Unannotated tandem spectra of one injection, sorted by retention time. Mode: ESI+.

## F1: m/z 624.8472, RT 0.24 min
- DOMINANT (50-100%): 622.029
- MINOR (5-20%): 256.819 540.005 623.033
- TRACE (0-5%): 196.863 198.858 254.825 393.969 475.991 477.992 558.015

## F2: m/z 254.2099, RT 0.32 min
- DOMINANT (50-100%): 167.083
- MAJOR (20-50%): 152.060 165.068 254.211
- MINOR (5-20%): 151.069 152.964 166.076 168.086 198.149 221.149
- TRACE (0-5%): 159.964

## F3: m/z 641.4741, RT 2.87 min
- DOMINANT (50-100%): 341.093 343.221
- MAJOR (20-50%): 342.097
- MINOR (5-20%): 344.225
- TRACE (0-5%): 343.100 605.454

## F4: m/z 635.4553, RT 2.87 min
- DOMINANT (50-100%): 341.094 355.214
- MAJOR (20-50%): 337.204
- MINOR (5-20%): 259.120 338.206 342.097 356.219 373.224
- TRACE (0-5%): 241.106 247.054 295.118 319.198 321.237 357.214 374.233 635.454

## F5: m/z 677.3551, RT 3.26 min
- DOMINANT (50-100%): 377.091
- MAJOR (20-50%): 323.254 378.095
- MINOR (5-20%): 323.221 324.259 345.236
- TRACE (0-5%): 379.097 395.099

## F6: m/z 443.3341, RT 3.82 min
- DOMINANT (50-100%): 443.333
- MINOR (5-20%): 163.149 181.155

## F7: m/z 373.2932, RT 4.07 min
- DOMINANT (50-100%): 285.008
- MAJOR (20-50%): 266.999 286.007 355.069
- MINOR (5-20%): 267.996 268.976 287.006 303.016 356.066 357.067

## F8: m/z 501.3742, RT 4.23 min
- DOMINANT (50-100%): 501.376
- MAJOR (20-50%): 177.048
- TRACE (0-5%): 165.052 209.076 311.189

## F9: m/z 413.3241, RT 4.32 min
- DOMINANT (50-100%): 413.322
- TRACE (0-5%): 153.125 209.079 237.218 338.239 411.244

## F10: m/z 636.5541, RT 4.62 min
- DOMINANT (50-100%): 367.281
- MINOR (5-20%): 292.260 354.410 368.284 383.270
- TRACE (0-5%): 327.238 345.249 347.260 355.410

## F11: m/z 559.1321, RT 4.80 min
- DOMINANT (50-100%): 559.132
- MINOR (5-20%): 224.061 300.064 301.060 343.220 355.073 357.067
- TRACE (0-5%): 181.078 225.041 227.039 286.006 344.224 359.058

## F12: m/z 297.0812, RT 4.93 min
- DOMINANT (50-100%): 266.998 283.029
- MAJOR (20-50%): 225.041 265.021 267.998 281.051 284.031
- MINOR (5-20%): 207.034 209.010 226.042 227.032 248.987 249.986 266.015 268.994 282.053 285.028
- TRACE (0-5%): 179.066 228.998

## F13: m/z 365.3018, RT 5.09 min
- DOMINANT (50-100%): 149.021 365.305
- MAJOR (20-50%): 209.078
- MINOR (5-20%): 307.148 312.360 363.173

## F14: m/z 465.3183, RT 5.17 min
- DOMINANT (50-100%): 465.319
- MAJOR (20-50%): 309.204
- MINOR (5-20%): 297.277 310.204 335.220
- TRACE (0-5%): 179.106 193.083 263.131 279.155 298.281 311.213 336.219 407.202 463.340

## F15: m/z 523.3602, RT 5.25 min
- DOMINANT (50-100%): 269.135 523.361
- MINOR (5-20%): 155.065 270.139 335.221 391.282 392.286
- TRACE (0-5%): 223.095

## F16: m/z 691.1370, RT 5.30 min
- DOMINANT (50-100%): 691.135
- MAJOR (20-50%): 355.262
- MINOR (5-20%): 223.060 225.059 245.158 285.010 299.061 300.061 301.063 355.069 356.062 356.267 357.067 371.099 387.249

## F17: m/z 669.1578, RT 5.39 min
- DOMINANT (50-100%): 299.059 355.070
- MAJOR (20-50%): 223.062 285.007 356.070 357.067
- MINOR (5-20%): 224.064 225.043 266.996 281.052 286.006 300.061 301.058 359.026 360.029 371.104 372.097 373.097 429.085
- TRACE (0-5%): 226.040 297.079 358.065

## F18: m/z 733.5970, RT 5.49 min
- DOMINANT (50-100%): 406.326
- MAJOR (20-50%): 437.324
- MINOR (5-20%): 197.079 209.075 267.120 404.310 405.326 407.336 427.289
- TRACE (0-5%): 179.105

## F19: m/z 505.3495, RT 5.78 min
- DOMINANT (50-100%): 505.352
- MAJOR (20-50%): 391.283
- MINOR (5-20%): 211.093 225.145 251.125 253.137 280.261 297.292 392.282 502.376 503.374 503.401
- TRACE (0-5%): 195.100 252.124 254.138 265.144 307.224 321.238 322.238 463.345

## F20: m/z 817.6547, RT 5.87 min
- DOMINANT (50-100%): 429.295 430.298 433.328 479.369
- MAJOR (20-50%): 315.225 407.311 434.332 435.342
- MINOR (5-20%): 316.228 317.233 408.314 431.299 436.352 480.372
- TRACE (0-5%): 340.355 431.188 431.230 432.303 432.346 437.173 481.378 815.618

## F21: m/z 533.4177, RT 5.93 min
- DOMINANT (50-100%): 533.416
- MAJOR (20-50%): 321.238
- MINOR (5-20%): 322.243 531.382
- TRACE (0-5%): 247.124 253.172 349.162 355.261 501.355

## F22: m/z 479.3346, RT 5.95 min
- DOMINANT (50-100%): 268.262 285.290
- MAJOR (20-50%): 477.351
- MINOR (5-20%): 165.047 169.045 181.156 197.075 197.186 237.108 269.267 277.144 282.276 286.293 333.272 349.230

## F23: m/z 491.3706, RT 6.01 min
- DOMINANT (50-100%): 491.370
- MINOR (5-20%): 488.365 489.352
- TRACE (0-5%): 434.357 449.323

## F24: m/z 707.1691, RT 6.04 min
- DOMINANT (50-100%): 707.169
- MINOR (5-20%): 299.059 355.066 355.261 357.065 361.026
- TRACE (0-5%): 223.062 224.061 225.043 225.065 281.050 287.010 300.074 301.058 307.153 356.073 356.267 359.026 372.102 373.099 431.084 443.307

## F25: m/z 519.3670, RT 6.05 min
- DOMINANT (50-100%): 517.384
- MAJOR (20-50%): 195.097 267.155 321.238
- MINOR (5-20%): 223.060 239.161 251.124 253.137 322.238 345.276 405.296 477.358

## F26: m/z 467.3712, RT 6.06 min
- DOMINANT (50-100%): 467.370
- MAJOR (20-50%): 465.353
- TRACE (0-5%): 465.216 465.286

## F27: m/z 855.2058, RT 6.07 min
- DOMINANT (50-100%): 855.208
- MINOR (5-20%): 299.059 300.066 355.069 356.073 357.067 360.026 361.025 371.099 373.101 431.085
- TRACE (0-5%): 223.063 225.053 226.041 297.082 358.071 359.028 359.058 372.097 417.339 430.084 447.114

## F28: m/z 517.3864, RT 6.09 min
- DOMINANT (50-100%): 517.386
- MAJOR (20-50%): 195.099
- MINOR (5-20%): 196.104 345.282 475.333
- TRACE (0-5%): 179.066 181.086 223.091 237.110 237.147 307.142 321.242 515.376 515.445

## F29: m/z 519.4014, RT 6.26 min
- DOMINANT (50-100%): 519.400
- MAJOR (20-50%): 197.113 517.372
- MINOR (5-20%): 183.096 225.043 251.157 299.061 345.282 517.427 517.470
- TRACE (0-5%): 167.053 193.081 211.127 215.123 223.062 251.126 270.319 281.052 312.293 346.278 359.301 516.451

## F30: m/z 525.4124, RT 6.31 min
- DOMINANT (50-100%): 525.413
- MAJOR (20-50%): 523.398
- MINOR (5-20%): 225.041 227.042 255.156 300.058 301.057 315.225 522.596 523.597
- TRACE (0-5%): 149.133 153.127 195.099 209.079 223.062 279.154 293.180 299.062 302.060 457.330 523.263 523.317

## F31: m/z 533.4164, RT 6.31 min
- DOMINANT (50-100%): 299.061 533.419
- MAJOR (20-50%): 149.043 167.053 281.049 415.039 531.393
- MINOR (5-20%): 147.063 195.096 223.062 225.041 239.093 300.062 326.964 344.975 345.979 359.031
- TRACE (0-5%): 150.043 221.083 321.238 416.039 503.107

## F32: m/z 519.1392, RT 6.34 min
- DOMINANT (50-100%): 299.060
- MAJOR (20-50%): 149.043 167.054 281.051 300.061 344.977
- MINOR (5-20%): 147.063 223.062 225.041 239.093 282.051 283.031 301.057 326.964 345.977 346.973 359.028 415.037 416.036 517.372
- TRACE (0-5%): 150.043 221.082

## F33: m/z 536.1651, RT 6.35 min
- DOMINANT (50-100%): 299.061
- MAJOR (20-50%): 149.042 167.054 281.051 300.061 344.975 415.034
- MINOR (5-20%): 147.063 150.044 221.081 223.064 225.041 239.092 282.052 283.045 301.059 326.965 345.974 359.027 416.037 533.414 534.417

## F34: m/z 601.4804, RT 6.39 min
- DOMINANT (50-100%): 601.482
- MAJOR (20-50%): 315.226 321.239 429.296
- MINOR (5-20%): 322.241 543.364 599.435 599.478 599.543
- TRACE (0-5%): 181.080 193.080 195.099 211.097 255.115

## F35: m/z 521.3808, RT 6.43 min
- DOMINANT (50-100%): 521.381
- MAJOR (20-50%): 407.312
- MINOR (5-20%): 146.058 158.058 251.123 408.315 519.366
- TRACE (0-5%): 149.044 159.063 175.084 195.100 252.125 253.140 265.140 266.140 299.060 299.195 313.211 314.218 391.280 483.344 519.293

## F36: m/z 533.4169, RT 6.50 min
- DOMINANT (50-100%): 531.388 533.417
- MINOR (5-20%): 197.082 197.114 211.130 345.280 346.281
- TRACE (0-5%): 211.094 212.133 491.375

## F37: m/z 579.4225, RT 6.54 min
- DOMINANT (50-100%): 579.425
- MAJOR (20-50%): 269.133 447.347 577.479
- MINOR (5-20%): 448.346 576.418 577.426
- TRACE (0-5%): 155.066 163.134 182.088 201.161 207.096 221.109 249.112 257.038 267.119 270.142 309.128 337.160 449.350 577.344 577.374

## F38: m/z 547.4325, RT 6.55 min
- DOMINANT (50-100%): 547.433
- MAJOR (20-50%): 545.402
- MINOR (5-20%): 321.239
- TRACE (0-5%): 181.083 195.098 197.077 209.071 211.099 235.128 253.104 255.117 275.174 277.139 278.174 298.347 322.246 505.383 545.288

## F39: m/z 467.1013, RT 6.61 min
- DOMINANT (50-100%): 467.103
- MAJOR (20-50%): 212.198
- MINOR (5-20%): 209.075 223.094 465.219
- TRACE (0-5%): 163.144 193.080 195.098 198.182 221.112 254.246 277.129 279.157 282.275 293.141 315.228 342.342 349.199 366.377 465.361

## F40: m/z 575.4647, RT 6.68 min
- DOMINANT (50-100%): 575.464
- MAJOR (20-50%): 321.239
- MINOR (5-20%): 322.241
- TRACE (0-5%): 195.096 253.135 295.222 323.244 573.435

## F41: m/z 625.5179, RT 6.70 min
- DOMINANT (50-100%): 622.028
- MAJOR (20-50%): 623.031
- MINOR (5-20%): 271.260 355.263 356.291 393.969 477.988 540.005 558.020
- TRACE (0-5%): 237.109 289.941 413.977 415.975 458.980 475.992 541.005 622.473

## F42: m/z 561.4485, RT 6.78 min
- DOMINANT (50-100%): 561.448
- MINOR (5-20%): 321.237 525.391
- TRACE (0-5%): 263.194 307.185 307.227 322.242 447.340 519.400 526.395 559.336 559.430

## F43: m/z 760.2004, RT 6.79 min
- DOMINANT (50-100%): 223.063 299.060 355.070
- MAJOR (20-50%): 356.070 371.101
- MINOR (5-20%): 224.061 225.042 226.043 266.999 281.050 285.007 297.081 300.064 301.063 303.020 357.068 358.070 359.028 372.099 373.091 429.092 430.086

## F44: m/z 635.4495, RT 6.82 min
- DOMINANT (50-100%): 635.449
- MAJOR (20-50%): 251.124 365.192 521.381
- MINOR (5-20%): 407.312 522.385
- TRACE (0-5%): 252.127 269.134 366.195 367.196 408.315 523.385 633.449

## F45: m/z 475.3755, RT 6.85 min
- DOMINANT (50-100%): 473.342
- MAJOR (20-50%): 475.371
- MINOR (5-20%): 181.082 184.167 473.263

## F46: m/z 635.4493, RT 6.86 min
- DOMINANT (50-100%): 635.449
- MAJOR (20-50%): 251.124 365.192 521.380
- MINOR (5-20%): 369.223 407.312 522.383
- TRACE (0-5%): 155.066 252.127 366.197 408.316 523.386 633.453

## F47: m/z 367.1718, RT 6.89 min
- DOMINANT (50-100%): 298.345 326.341
- MAJOR (20-50%): 312.325
- MINOR (5-20%): 296.328 299.350 313.330 327.345
- TRACE (0-5%): 145.138 179.066 284.292 300.347 308.336

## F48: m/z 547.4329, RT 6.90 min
- DOMINANT (50-100%): 545.404
- MAJOR (20-50%): 299.198 313.214 547.434
- MINOR (5-20%): 151.145 163.147 165.161 181.156 245.221 251.129 251.235 263.236 265.140 281.172 282.173 300.207 307.228 314.214 435.348 511.376 545.307

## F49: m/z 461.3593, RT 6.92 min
- DOMINANT (50-100%): 461.361
- MINOR (5-20%): 181.084 299.058 458.348 459.329

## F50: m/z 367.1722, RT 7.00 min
- DOMINANT (50-100%): 271.262
- MAJOR (20-50%): 181.080 237.103 272.261 284.296 285.282 289.269

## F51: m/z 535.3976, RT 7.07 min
- DOMINANT (50-100%): 535.398
- MAJOR (20-50%): 265.139
- MINOR (5-20%): 407.314 532.390
- TRACE (0-5%): 266.136 408.310 533.377

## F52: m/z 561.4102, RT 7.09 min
- DOMINANT (50-100%): 209.118 237.113 293.169 295.190 405.301 449.363 558.506 559.400

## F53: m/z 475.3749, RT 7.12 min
- DOMINANT (50-100%): 473.344 475.376
- MINOR (5-20%): 433.328
- TRACE (0-5%): 197.076 321.158

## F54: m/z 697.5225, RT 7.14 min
- DOMINANT (50-100%): 697.523
- MAJOR (20-50%): 427.265
- MINOR (5-20%): 157.121 413.253 428.269
- TRACE (0-5%): 177.085 209.076 221.117 253.136 397.306 429.268 694.482

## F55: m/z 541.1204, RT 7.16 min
- DOMINANT (50-100%): 541.120
- TRACE (0-5%): 149.042 167.053 168.052 268.263 281.046 283.048 299.059 300.060 301.058 302.059 346.974 417.033

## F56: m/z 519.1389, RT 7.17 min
- DOMINANT (50-100%): 242.283 299.061 504.513 517.371
- MAJOR (20-50%): 281.051
- MINOR (5-20%): 149.045 167.055 207.031 223.065 225.041 239.095 240.270 248.198 300.062 324.330 344.976 352.354 366.364 408.420 505.517 516.443 517.443

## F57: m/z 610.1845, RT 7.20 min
- DOMINANT (50-100%): 355.069
- MAJOR (20-50%): 239.093 285.009 299.061 356.070
- MINOR (5-20%): 147.064 149.043 167.053 221.083 225.042 240.094 266.998 281.050 286.008 300.061 344.975 357.068 400.983 415.036 418.995 419.996
- TRACE (0-5%): 301.058

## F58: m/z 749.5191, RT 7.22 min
- DOMINANT (50-100%): 749.519
- MAJOR (20-50%): 365.191
- MINOR (5-20%): 251.127 366.198 479.263 521.377 522.385 635.453 636.456
- TRACE (0-5%): 355.266 407.311 480.265 665.514 666.513 714.542 746.594 747.555

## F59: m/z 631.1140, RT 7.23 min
- DOMINANT (50-100%): 631.115
- MINOR (5-20%): 219.212 223.092 237.112 237.221 317.204 323.269 324.279 341.284 361.236 457.322 629.477 629.552

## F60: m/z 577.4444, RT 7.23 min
- DOMINANT (50-100%): 577.444
- MAJOR (20-50%): 575.421
- MINOR (5-20%): 307.187 407.313 435.344
- TRACE (0-5%): 165.084 239.157 251.157 253.176 308.192 321.203 323.212 345.278 405.296 408.318 436.347 503.445 575.331

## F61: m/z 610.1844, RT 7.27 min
- DOMINANT (50-100%): 285.009 355.070
- MAJOR (20-50%): 149.042 167.054 239.095 299.064 356.068 418.994 608.423
- MINOR (5-20%): 221.083 225.042 240.098 241.089 266.998 281.047 286.008 300.066 303.020 357.067 373.080 400.984 553.424

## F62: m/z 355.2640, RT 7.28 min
- DOMINANT (50-100%): 181.078 209.079 237.107 298.349 299.349 353.160
- MAJOR (20-50%): 213.167 265.136 295.153

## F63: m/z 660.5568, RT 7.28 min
- DOMINANT (50-100%): 355.263 359.296 369.285
- MAJOR (20-50%): 209.151 215.178 227.139 235.168 237.106 249.184 251.124 323.275 337.251 356.264 357.276 360.303 395.260 399.325 411.322 495.268 551.340 657.507 657.578

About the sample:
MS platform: maXis
Method: LC-MS/MS, maXis Q-ToF, positive mode
Material: synthetic acyl ester mixture with fatty acid C17:0
Run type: standard
Study: Synthetic mixtures of acyl esters
